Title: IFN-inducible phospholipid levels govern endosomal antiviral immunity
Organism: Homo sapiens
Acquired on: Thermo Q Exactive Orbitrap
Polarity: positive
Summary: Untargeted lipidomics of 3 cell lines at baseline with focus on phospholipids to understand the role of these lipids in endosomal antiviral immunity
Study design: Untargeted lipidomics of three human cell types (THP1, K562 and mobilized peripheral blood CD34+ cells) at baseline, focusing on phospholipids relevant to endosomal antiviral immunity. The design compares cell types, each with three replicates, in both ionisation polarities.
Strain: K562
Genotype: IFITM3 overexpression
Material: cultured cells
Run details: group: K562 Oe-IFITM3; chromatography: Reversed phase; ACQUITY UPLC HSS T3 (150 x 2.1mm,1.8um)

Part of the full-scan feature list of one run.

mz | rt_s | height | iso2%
163.0755 | 482 | 7.8e3 | -
216.0910 | 482 | 6.2e3 | -
423.3085 | 484 | 1.3e4 | -
428.3847 | 484 | 6.4e3 | -
157.0973 | 484 | 6.3e3 | -
132.1335 | 484 | 3.4e4 | -
239.2483 | 484 | 8.0e3 | -
164.1436 | 484 | 7.2e3 | -
235.1696 | 484 | 7.1e3 | -
235.1378 | 484 | 5.8e3 | -
383.3159 | 485 | 8.3e3 | -
213.1851 | 485 | 6.7e3 | -
363.9551 | 485 | 6.5e3 | -
183.1790 | 485 | 6.1e3 | -
772.6145 | 486 | 2.8e4 | -
355.6891 | 486 | 6.4e3 | -
195.0878 | 486 | 6.1e3 | -
170.1177 | 487 | 6.9e3 | -
358.3682 | 488 | 1.6e4 | -
452.3218 | 488 | 7.8e3 | -
172.1697 | 488 | 6.8e3 | -
332.2922 | 489 | 3.5e4 | -
368.3638 | 489 | 1.4e4 | -
312.3625 | 489 | 2.0e4 | -
282.2791 | 489 | 6.0e3 | -
728.5886 | 491 | 2.5e4 | -
457.2835 | 491 | 1.5e4 | -
359.3159 | 491 | 1.4e4 | -
341.3052 | 491 | 1.9e4 | -
397.2719 | 491 | 1.9e4 | -
199.1694 | 491 | 9.0e3 | -
197.2103 | 491 | 8.5e3 | -
459.3509 | 491 | 8.1e3 | -
183.1935 | 491 | 7.4e3 | -
452.3942 | 491 | 7.3e3 | -
312.3261 | 491 | 6.5e3 | -
225.1850 | 491 | 6.1e3 | -
155.1478 | 493 | 3.5e4 | -
132.1451 | 493 | 1.9e4 | -
249.2644 | 493 | 1.5e4 | -
235.2539 | 493 | 1.2e4 | -
134.1426 | 493 | 1.1e4 | -
221.2112 | 493 | 9.4e3 | -
218.1906 | 493 | 8.0e3 | -
225.1487 | 493 | 7.6e3 | -
270.2429 | 493 | 6.5e3 | -
267.2797 | 493 | 9.5e3 | -
223.2292 | 493 | 8.1e3 | -
476.3064 | 494 | 7.2e3 | -
250.9032 | 494 | 6.5e3 | -
176.1647 | 494 | 6.1e3 | -
151.0967 | 494 | 5.9e3 | -
132.1333 | 495 | 3.8e4 | -
684.5620 | 495 | 2.8e4 | -
127.1191 | 495 | 1.4e4 | -
244.9325 | 495 | 1.1e4 | -
289.1282 | 495 | 9.3e3 | -
132.1544 | 495 | 9.2e3 | -
257.2670 | 495 | 8.2e3 | -
359.2405 | 495 | 6.5e3 | -
153.0910 | 496 | 6.5e3 | -
401.3415 | 497 | 3.2e4 | -
543.4001 | 497 | 8.4e3 | -
211.1937 | 497 | 7.4e3 | -
133.1443 | 498 | 1.5e4 | -
132.1467 | 498 | 9.8e3 | -
150.1278 | 498 | 8.5e3 | -
447.3463 | 498 | 7.6e3 | -
166.1228 | 498 | 5.9e3 | -
267.2319 | 498 | 1.0e4 | -
399.3470 | 500 | 6.2e4 | -
421.3283 | 500 | 5.0e4 | -
358.3080 | 500 | 2.4e4 | -
441.3939 | 500 | 1.8e4 | -
319.2996 | 500 | 1.6e4 | -
197.2108 | 500 | 9.6e3 | -
394.3792 | 500 | 9.6e3 | -
416.3731 | 500 | 9.4e3 | -
640.5358 | 500 | 3.4e4 | -
155.1477 | 500 | 3.1e4 | -
898.6090 | 500 | 1.0e4 | -
241.2163 | 501 | 1.7e4 | -
266.1729 | 501 | 7.2e3 | -
170.1177 | 501 | 7.0e3 | -
239.2483 | 501 | 6.1e3 | -
191.0704 | 502 | 4.8e4 | -
352.9598 | 502 | 6.9e3 | -
611.3547 | 502 | 6.8e3 | -
360.3623 | 502 | 6.6e3 | -
209.0810 | 503 | 7.6e4 | -
478.3894 | 503 | 7.4e4 | -
492.4050 | 503 | 4.7e4 | -
167.0340 | 503 | 2.4e4 | -
429.2403 | 503 | 2.1e4 | -
743.2403 | 503 | 1.9e4 | -
169.1775 | 503 | 1.2e4 | -
197.1940 | 503 | 9.8e3 | -
235.2222 | 503 | 9.1e3 | -
368.9337 | 504 | 7.9e3 | -
398.3627 | 504 | 6.7e3 | -
159.1380 | 504 | 5.8e3 | -
596.5096 | 505 | 3.4e4 | -
169.1640 | 505 | 1.3e4 | -
221.2338 | 505 | 7.8e3 | -
199.9492 | 505 | 6.4e3 | -
132.1334 | 505 | 3.3e4 | -
141.1329 | 505 | 2.8e4 | -
301.2375 | 507 | 1.7e4 | -
183.1940 | 507 | 8.2e3 | -
388.3422 | 507 | 4.7e4 | -
429.3688 | 507 | 4.1e4 | -
259.1905 | 507 | 3.2e4 | -
458.4206 | 507 | 2.4e4 | -
472.4111 | 507 | 2.2e4 | -
472.4363 | 507 | 1.7e4 | -
409.2715 | 507 | 1.5e4 | -
256.2271 | 507 | 1.3e4 | -
694.9874 | 507 | 8.3e3 | -
299.2582 | 507 | 6.7e3 | -
318.9184 | 507 | 6.4e3 | -
231.0753 | 509 | 9.5e3 | -
127.1295 | 509 | 6.2e3 | -
597.0103 | 510 | 9.6e3 | -
270.0019 | 510 | 8.6e3 | -
710.9605 | 510 | 7.9e3 | -
218.1906 | 510 | 7.1e3 | -
249.2710 | 510 | 7.1e3 | -
614.9421 | 510 | 6.9e3 | -
552.4837 | 511 | 3.3e4 | -
430.3889 | 511 | 1.1e4 | -
143.1181 | 511 | 9.7e3 | -
210.1968 | 511 | 7.8e3 | -
496.4206 | 511 | 6.8e3 | -
155.1746 | 512 | 7.5e3 | -
183.1790 | 512 | 7.4e3 | -
357.1471 | 512 | 7.1e3 | -
141.1565 | 512 | 6.4e3 | -
413.3627 | 512 | 1.9e4 | -
435.3448 | 512 | 1.7e4 | -
272.1856 | 512 | 8.1e3 | -
187.1443 | 512 | 7.8e3 | -
195.1382 | 512 | 7.2e3 | -
363.2529 | 512 | 7.0e3 | -
455.4091 | 512 | 7.0e3 | -
197.2108 | 514 | 1.0e4 | -
235.2505 | 514 | 2.3e4 | -
169.1773 | 514 | 1.3e4 | -
183.1940 | 514 | 9.1e3 | -
171.1323 | 514 | 7.2e3 | -
235.2257 | 516 | 2.5e4 | -
155.1333 | 516 | 8.5e3 | -
138.9384 | 516 | 8.2e3 | -
285.9758 | 516 | 8.0e3 | -
192.0070 | 516 | 7.4e3 | -
141.1204 | 516 | 7.3e3 | -
236.2356 | 516 | 2.9e4 | -
183.1747 | 516 | 1.0e4 | -
500.9916 | 516 | 9.8e3 | -
265.2759 | 516 | 9.6e3 | -
155.1490 | 517 | 3.7e4 | -
508.4577 | 517 | 2.4e4 | -
281.2953 | 517 | 9.7e3 | -
169.1773 | 518 | 1.4e4 | -
405.2999 | 518 | 1.3e4 | -
286.9705 | 518 | 9.2e3 | -
132.1466 | 518 | 8.2e3 | -
199.0255 | 518 | 7.9e3 | -
174.1491 | 518 | 7.1e3 | -
211.1695 | 518 | 6.1e3 | -
451.3396 | 519 | 1.3e4 | -
190.0122 | 519 | 8.1e3 | -
427.3783 | 520 | 1.6e4 | -
216.0910 | 520 | 8.1e3 | -
372.3475 | 520 | 7.7e3 | -
155.1597 | 521 | 2.5e4 | -
223.1693 | 521 | 9.0e3 | -
237.1374 | 521 | 1.1e4 | -
304.8999 | 521 | 7.2e3 | -
625.5194 | 523 | 1.1e4 | -
248.0655 | 523 | 9.9e3 | -
903.5788 | 523 | 9.5e3 | -
205.1106 | 523 | 6.4e3 | -
452.3216 | 523 | 1.0e4 | -
262.9817 | 524 | 3.6e4 | -
464.4312 | 524 | 2.0e4 | -
127.1193 | 524 | 1.3e4 | -
141.1332 | 525 | 3.1e4 | -
902.5753 | 525 | 2.1e4 | -
907.5298 | 525 | 1.4e4 | -
384.3343 | 525 | 1.2e4 | -
219.0405 | 525 | 1.1e4 | -
235.2540 | 525 | 9.8e3 | -
239.2006 | 525 | 8.0e3 | -
224.0010 | 525 | 7.1e3 | -
312.3261 | 526 | 7.1e4 | -
155.1478 | 526 | 4.0e4 | -
398.3628 | 526 | 1.0e4 | -
182.1654 | 526 | 9.1e3 | -
132.1343 | 527 | 2.2e4 | -
169.1639 | 527 | 1.5e4 | -
